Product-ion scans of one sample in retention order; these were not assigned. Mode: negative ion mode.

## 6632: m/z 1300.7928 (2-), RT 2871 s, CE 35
605.222[100] | 606.359[73] | 648.980[10] | 649.822[10] | 1211.771[13] | 1255.735[18]

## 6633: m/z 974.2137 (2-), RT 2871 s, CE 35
325.419[15] | 605.435[100] | 607.253[16] | 607.966[11] | 814.602[13] | 898.817[26] | 943.131[11] | 945.188[9] | 946.945[8] | 1299.883[8] | 1300.800[12] | 1301.433[6]

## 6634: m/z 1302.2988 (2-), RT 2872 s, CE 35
607.371[100] | 1283.866[93]

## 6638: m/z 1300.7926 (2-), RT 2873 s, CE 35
605.247[100] | 606.323[83] | 648.847[8] | 1211.902[13] | 1255.213[7] | 1256.090[21]

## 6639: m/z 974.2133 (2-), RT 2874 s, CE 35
325.174[74] | 475.613[50] | 563.448[9] | 565.555[24] | 605.125[11] | 702.068[6] | 799.683[49] | 860.205[30] | 911.142[11] | 957.532[100] | 958.414[21]

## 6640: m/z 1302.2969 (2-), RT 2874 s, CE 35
444.302[7] | 564.466[12] | 605.258[25] | 606.250[29] | 607.180[47] | 1212.054[15] | 1253.492[63] | 1257.184[100] | 1283.249[6]

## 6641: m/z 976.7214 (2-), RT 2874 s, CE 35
325.551[100] | 326.405[42] | 586.390[53] | 605.291[74] | 606.303[86]

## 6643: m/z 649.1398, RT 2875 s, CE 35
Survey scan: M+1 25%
605.368[100]

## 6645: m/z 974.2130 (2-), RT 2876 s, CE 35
325.256[100] | 457.395[13] | 605.286[35] | 651.289[13] | 749.572[6] | 958.734[15] | 1258.030[29] | 1301.235[16]

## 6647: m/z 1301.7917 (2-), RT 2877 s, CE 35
563.227[4] | 564.556[10] | 605.280[100] | 606.108[32] | 607.165[78] | 648.911[17] | 649.893[4] | 651.228[5] | 700.245[11] | 1212.002[4] | 1212.886[62] | 1213.522[4] | 1214.675[6] | 1254.849[6] | 1256.964[34]

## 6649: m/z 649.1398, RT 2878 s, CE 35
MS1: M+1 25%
605.336[100]

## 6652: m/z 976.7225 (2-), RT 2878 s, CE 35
298.247[26] | 597.180[49] | 605.412[86] | 606.304[100] | 846.672[19] | 913.994[29] | 958.402[26]

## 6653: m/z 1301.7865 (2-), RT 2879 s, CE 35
564.434[16] | 605.315[100] | 606.339[31] | 607.075[65] | 1201.539[34] | 1212.798[35] | 1351.800[31]

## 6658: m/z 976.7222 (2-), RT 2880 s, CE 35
326.111[55] | 605.225[26] | 606.212[100] | 916.435[35]

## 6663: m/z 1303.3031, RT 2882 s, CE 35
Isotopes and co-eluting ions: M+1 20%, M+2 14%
1284.571[100]

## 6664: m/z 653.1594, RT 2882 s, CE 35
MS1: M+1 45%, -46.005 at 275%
255.260[21] | 399.309[61] | 401.157[41] | 409.141[9] | 455.202[47] | 457.335[20] | 473.112[13] | 489.306[18] | 491.272[63] | 503.289[26] | 521.390[25] | 532.515[47] | 533.678[50] | 541.220[9] | 549.067[14] | 565.381[82] | 577.192[10] | 609.193[100] | 611.426[31] | 622.651[48] | 630.305[23] | 630.983[48] | 635.298[14]

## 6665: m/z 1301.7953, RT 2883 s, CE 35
475.409[13] | 605.210[100] | 606.337[69] | 607.438[69] | 651.272[15] | 1168.826[7] | 1212.437[10] | 1213.144[32] | 1257.072[11]

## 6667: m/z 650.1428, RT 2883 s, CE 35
605.278[75] | 606.315[100]

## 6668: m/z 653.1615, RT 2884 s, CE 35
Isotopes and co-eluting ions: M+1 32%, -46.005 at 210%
291.129[11] | 389.465[11] | 413.501[31] | 464.993[8] | 477.328[6] | 515.307[15] | 521.722[60] | 531.709[15] | 532.531[15] | 565.265[91] | 591.570[32] | 593.244[20] | 607.569[83] | 609.339[100] | 611.550[33] | 621.313[16] | 634.559[12] | 635.406[18]

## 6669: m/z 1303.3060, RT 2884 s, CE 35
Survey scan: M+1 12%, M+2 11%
1071.750[100]

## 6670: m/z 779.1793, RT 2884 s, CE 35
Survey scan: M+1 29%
269.881[68] | 360.327[14] | 563.094[23] | 583.321[76] | 598.333[34] | 603.816[100] | 693.025[97] | 735.438[57] | 743.142[15] | 761.564[48]

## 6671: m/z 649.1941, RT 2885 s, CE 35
605.288[100]

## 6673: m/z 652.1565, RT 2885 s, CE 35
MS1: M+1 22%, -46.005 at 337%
605.267[7] | 607.199[100] | 608.334[5]

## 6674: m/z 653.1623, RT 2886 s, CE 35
291.266[7] | 321.204[7] | 356.993[7] | 374.385[10] | 455.321[10] | 476.126[4] | 491.515[18] | 503.541[5] | 521.351[9] | 532.185[38] | 533.467[8] | 546.485[100] | 565.369[38] | 571.297[11] | 577.376[6] | 591.710[15] | 609.382[35] | 630.734[21] | 635.428[16]

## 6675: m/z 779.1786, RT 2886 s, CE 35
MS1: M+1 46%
457.128[17] | 467.309[32] | 603.308[58] | 615.359[51] | 643.099[17] | 647.192[30] | 693.033[84] | 699.258[65] | 731.617[100] | 732.790[22] | 760.412[43]

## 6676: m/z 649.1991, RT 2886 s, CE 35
605.259[100]

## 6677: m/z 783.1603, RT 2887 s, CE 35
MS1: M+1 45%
253.228[4] | 309.237[4] | 327.131[5] | 353.248[39] | 543.458[8] | 597.131[5] | 661.064[10] | 695.375[100] | 738.390[17] | 739.001[8] | 741.497[7] | 753.503[8]

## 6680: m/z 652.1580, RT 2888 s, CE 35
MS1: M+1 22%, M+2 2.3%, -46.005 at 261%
605.287[9] | 606.543[13] | 607.258[100] | 608.297[7]

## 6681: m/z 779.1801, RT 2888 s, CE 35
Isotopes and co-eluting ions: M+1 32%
435.361[52] | 457.256[21] | 595.482[52] | 603.191[100] | 617.377[47] | 659.472[67] | 663.099[39] | 671.463[92] | 691.073[33] | 692.194[20] | 699.039[7] | 700.614[21] | 706.611[59] | 717.346[14] | 721.544[13] | 734.987[26] | 737.442[63] | 743.282[41] | 761.218[41]

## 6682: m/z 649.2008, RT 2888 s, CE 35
605.219[100]

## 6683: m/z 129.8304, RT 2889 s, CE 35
85.067[99] | 100.879[85] | 111.091[100]

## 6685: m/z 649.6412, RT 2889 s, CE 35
605.264[100]

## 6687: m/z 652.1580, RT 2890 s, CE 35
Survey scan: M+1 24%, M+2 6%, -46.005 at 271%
280.150[13] | 310.248[7] | 358.987[7] | 420.067[16] | 430.386[5] | 439.196[11] | 441.260[7] | 445.436[10] | 499.337[6] | 505.300[7] | 531.522[100] | 532.430[6] | 546.412[14] | 573.633[15] | 604.979[22] | 607.802[10] | 608.437[45] | 609.356[13] | 615.266[8] | 633.585[12]

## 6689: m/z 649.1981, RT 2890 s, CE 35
605.245[100]

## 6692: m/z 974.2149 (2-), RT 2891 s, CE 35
621.643[100] | 811.168[45]

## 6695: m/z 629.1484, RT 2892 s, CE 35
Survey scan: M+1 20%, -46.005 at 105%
317.151[5] | 399.029[5] | 400.186[9] | 401.133[6] | 417.269[68] | 418.191[100] | 419.206[24] | 546.173[9] | 587.417[4] | 610.267[21]

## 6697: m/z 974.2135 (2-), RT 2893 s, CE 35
649.664[67] | 764.326[100] | 797.792[27] | 956.004[32] | 1078.518[63]

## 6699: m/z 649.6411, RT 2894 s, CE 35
605.253[100]

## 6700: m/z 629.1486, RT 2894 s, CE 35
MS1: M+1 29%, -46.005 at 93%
399.189[11] | 400.163[9] | 417.220[69] | 418.212[100] | 419.267[10] | 610.243[28]

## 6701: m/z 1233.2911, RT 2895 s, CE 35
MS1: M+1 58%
499.086[19] | 669.125[55] | 725.266[66] | 961.624[16] | 1146.044[15] | 1173.407[82] | 1188.327[100] | 1212.540[69] | 1214.679[97]

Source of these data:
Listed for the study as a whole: Petroselinum crispum, blank sample
MS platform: LTQ-FT (Thermo Fisher Scientific)
Run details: organism: Petroselinum crispum; cultivar: Paramount; treatment: cultivation shelf grown, 15N labeled; tissue: root
Dataset: LC-MS analysis of parsley
